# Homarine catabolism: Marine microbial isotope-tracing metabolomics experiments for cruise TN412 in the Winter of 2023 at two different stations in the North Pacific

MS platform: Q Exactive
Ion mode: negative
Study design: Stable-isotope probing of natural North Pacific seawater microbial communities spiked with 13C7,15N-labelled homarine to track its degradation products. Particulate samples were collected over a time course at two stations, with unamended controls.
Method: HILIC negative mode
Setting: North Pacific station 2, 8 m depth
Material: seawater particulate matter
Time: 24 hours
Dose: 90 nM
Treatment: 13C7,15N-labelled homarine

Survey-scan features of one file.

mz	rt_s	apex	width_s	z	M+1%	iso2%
201.078	237	6.0e4	22	-	-	-
228.089	237	5.6e4	33	-	-	-
188.057	237	5.0e4	28	-	-	-
187.073	237	4.9e4	24	-	-	-
61.115	238	1.6e5	6	-	-	-
210.078	238	6.5e4	25	-	-	-
169.051	238	5.8e4	9	-	-	-
114.935	238	4.4e4	9	-	-	-
211.277	238	3.7e4	6	-	-	-
243.100	239	3.8e4	6	-	-	-
116.927	239	3.0e5	15	-	-	-
137.035	239	1.9e5	29	-	-	-
147.055	239	3.9e4	5	-	-	-
131.060	239	3.6e4	6	-	-	-
124.051	240	2.9e5	20	-	-	-
138.066	240	2.7e5	4	-	-	-
186.078	240	2.3e5	20	-	-	-
108.019	240	2.1e5	15	-	-	-
121.040	240	1.4e5	21	-	-	-
249.970	240	1.3e5	183	-	-	-
104.024	240	1.2e5	18	-	-	-
119.024	240	8.6e4	16	-	-	-
94.040	240	8.2e4	16	-	-	-
76.003	240	7.8e4	12	-	-	-
188.094	240	7.3e4	16	-	-	-
164.082	240	7.2e4	27	-	-	-
191.093	240	7.1e4	13	-	-	-
216.089	240	7.0e4	8	-	-	-
150.030	240	6.6e4	12	-	-	-
148.062	240	6.6e4	28	-	-	-
123.019	240	6.3e4	23	-	-	-
204.089	240	5.9e4	13	-	-	-
94.004	240	5.5e4	26	-	-	-
199.073	240	5.1e4	23	-	-	-
239.105	240	5.0e4	22	-	-	-
200.057	240	4.6e4	10	-	-	-
93.019	240	3.6e4	10	-	-	-
227.105	240	3.5e4	6	-	-	-
122.035	241	3.1e5	12	-	-	-
171.067	241	3.0e5	22	1	12	-
159.067	241	2.6e5	22	-	-	-
157.051	241	2.5e5	21	-	-	-
76.987	241	1.9e5	5	-	-	-
69.008	241	1.9e5	8	-	-	-
149.046	241	1.4e5	23	-	-	-
174.078	241	9.3e4	16	-	-	-
93.045	241	9.0e4	35	-	-	-
135.055	241	9.0e4	17	-	-	-
112.039	241	7.2e4	8	-	-	-
134.059	241	6.3e4	20	-	-	-
146.054	241	5.9e4	5	-	-	-
211.073	241	4.7e4	19	-	-	-
73.016	241	4.6e4	28	-	-	-
143.035	241	4.3e4	31	-	-	-
311.169	241	3.6e4	10	-	-	-
218.105	241	3.5e4	8	-	-	-
164.065	241	3.4e4	11	-	-	-
147.030	242	5.2e4	20	-	-	-
176.057	242	5.2e4	11	-	-	-
72.992	242	3.7e4	11	-	-	-
471.943	243	9.8e4	8	-	-	-
173.046	243	8.1e4	18	-	-	-
115.029	243	5.2e4	19	-	-	-
125.071	243	4.0e4	17	-	-	-
201.089	243	3.5e4	9	-	-	-
107.024	244	2.8e5	21	-	-	-
90.009	244	2.7e5	16	-	-	-
177.078	244	2.2e5	18	-	-	-
144.056	244	2.2e5	16	-	-	-
93.008	244	1.8e5	19	-	-	-
133.040	244	1.1e5	17	-	-	-
142.040	244	1.0e5	8	-	-	-
133.059	244	8.7e4	13	-	-	-
61.027	244	7.8e4	27	-	-	-
117.020	244	7.5e4	12	-	-	-
117.045	244	7.0e4	20	-	-	-
95.060	244	7.0e4	16	-	-	-
158.071	244	7.0e4	47	-	-	-
155.035	244	6.7e4	6	-	-	-
174.067	244	6.7e4	10	-	-	-
119.035	244	6.2e4	10	-	-	-
149.082	244	5.7e4	13	-	-	-
229.084	244	4.8e4	11	-	-	-
146.046	244	4.7e4	13	-	-	-
179.057	244	3.9e4	8	-	-	-
128.034	244	3.7e4	11	-	-	-
300.979	245	8.3e4	9	-	-	-
87.008	245	4.1e4	9	-	-	-
140.046	246	6.0e4	28	-	-	-
473.283	246	4.8e4	54	-	-	-
151.039	246	3.5e4	11	-	-	-
377.983	247	3.8e4	6	-	-	-
824.726	247	3.6e4	9	-	-	-
135.944	248	1.6e5	106	-	-	-
337.906	248	4.8e4	20	-	-	-
77.968	248	4.0e4	10	-	-	-
238.127	249	3.8e4	6	-	-	-
61.005	251	4.6e4	4	-	-	-
249.098	253	4.8e4	53	-	-	-
101.023	255	4.1e4	5	-	-	-
61.027	256	6.0e4	8	-	-	-
546.825	256	4.4e4	24	-	-	-
204.088	257	5.2e4	28	-	-	-
146.024	257	3.5e4	35	-	-	-
124.050	258	2.2e5	6	-	-	-
116.024	258	1.7e5	4	-	-	-
172.062	258	1.6e5	17	-	-	-
76.987	258	1.3e5	10	-	-	-
104.024	258	1.3e5	9	-	-	-
162.078	258	1.1e5	22	-	-	-
202.073	258	8.7e4	7	-	-	-
140.046	258	7.0e4	16	-	-	-
94.040	258	7.0e4	15	-	-	-
117.020	258	6.6e4	5	-	-	-
117.045	258	6.1e4	10	-	-	-
228.089	258	6.1e4	34	-	-	-
109.051	258	5.8e4	51	-	-	-
158.071	258	5.7e4	31	-	-	-
142.040	258	5.5e4	12	-	-	-
187.073	258	4.7e4	7	-	-	-
211.073	258	4.6e4	6	-	-	-
199.073	258	4.2e4	6	-	-	-
149.082	258	3.9e4	6	-	-	-
201.089	258	3.9e4	16	-	-	-
189.089	258	3.7e4	8	-	-	-
238.128	258	3.5e4	6	-	-	-
110.975	259	1.0e5	13	-	-	-
377.983	259	4.1e4	9	-	-	-
196.062	259	4.0e4	11	-	-	-
160.972	259	3.7e4	12	-	-	-
112.039	259	3.5e4	9	-	-	-
116.034	259	3.4e4	7	-	-	-
139.062	259	3.3e4	11	-	-	-
61.002	261	1.0e5	3	-	-	-
61.036	261	7.4e4	19	-	-	-
114.935	261	4.6e4	10	-	-	-
239.106	261	4.4e4	12	-	-	-
242.105	261	4.0e4	9	-	-	-
194.906	261	3.5e4	5	-	-	-
124.050	262	1.9e5	5	-	-	-
61.017	263	3.1e5	4	-	-	-
211.912	263	6.6e4	7	-	-	-
140.977	263	6.3e4	31	-	-	-
311.169	263	4.1e4	17	-	-	-
213.074	264	1.5e5	12	-	-	-
127.050	264	6.0e4	66	-	-	-
92.049	265	1.4e5	24	-	-	-
112.998	265	5.9e4	17	-	-	-
169.051	265	4.6e4	17	-	-	-
172.957	265	4.6e4	14	-	-	-
283.630	265	4.2e4	33	-	-	-
212.235	265	3.8e4	17	-	-	-
82.953	266	2.9e5	11	-	-	-
84.950	266	1.0e5	12	-	-	-
212.132	266	5.4e4	147	-	-	-
68.024	267	5.2e4	18	-	-	-
212.018	267	4.7e4	17	-	-	-
272.019	268	4.9e4	61	-	-	-
151.039	268	3.8e4	11	-	-	-
93.033	269	2.3e5	59	-	-	-
138.030	269	7.4e4	6	-	-	-
188.093	269	6.9e4	16	-	-	-
164.046	269	6.1e4	19	-	-	-
93.019	269	6.0e4	21	-	-	-
119.035	269	5.2e4	11	-	-	-
94.003	269	4.7e4	18	-	-	-
112.039	269	4.6e4	15	-	-	-
85.039	269	3.9e4	16	-	-	-
210.059	270	1.3e5	19	-	-	-
235.121	270	9.3e4	25	-	-	-
312.012	270	6.8e4	104	-	-	-
114.935	270	5.6e4	8	-	-	-
77.968	270	3.8e4	7	-	-	-
124.001	271	4.4e4	19	-	-	-
122.024	272	1.4e5	39	-	-	-
141.001	272	9.5e4	43	-	-	-
824.727	272	4.9e4	17	-	-	-
211.277	272	4.5e4	34	-	-	-
129.055	272	3.5e4	5	-	-	-
214.080	273	1.5e5	75	-	-	-
184.007	273	6.5e4	51	-	-	-
72.992	273	4.7e4	10	-	-	-
116.933	273	3.8e4	10	-	-	-
146.965	273	1.2e5	29	-	-	-
239.140	273	6.5e4	56	-	-	-
194.906	273	5.2e4	34	-	-	-
212.017	274	3.8e4	7	-	-	-
116.927	275	2.9e5	77	-	-	-
80.916	275	5.3e4	49	-	-	-
134.059	275	5.2e4	12	-	-	-
226.971	275	3.4e4	16	-	-	-
377.983	275	3.3e4	13	-	-	-
61.005	276	4.7e4	4	-	-	-
211.073	276	4.5e4	11	-	-	-
117.020	276	4.1e4	15	-	-	-
151.050	276	3.9e4	6	-	-	-
150.030	276	3.4e4	6	-	-	-
114.935	277	4.4e4	7	-	-	-
117.045	277	3.9e4	6	-	-	-
110.024	277	3.3e4	4	-	-	-
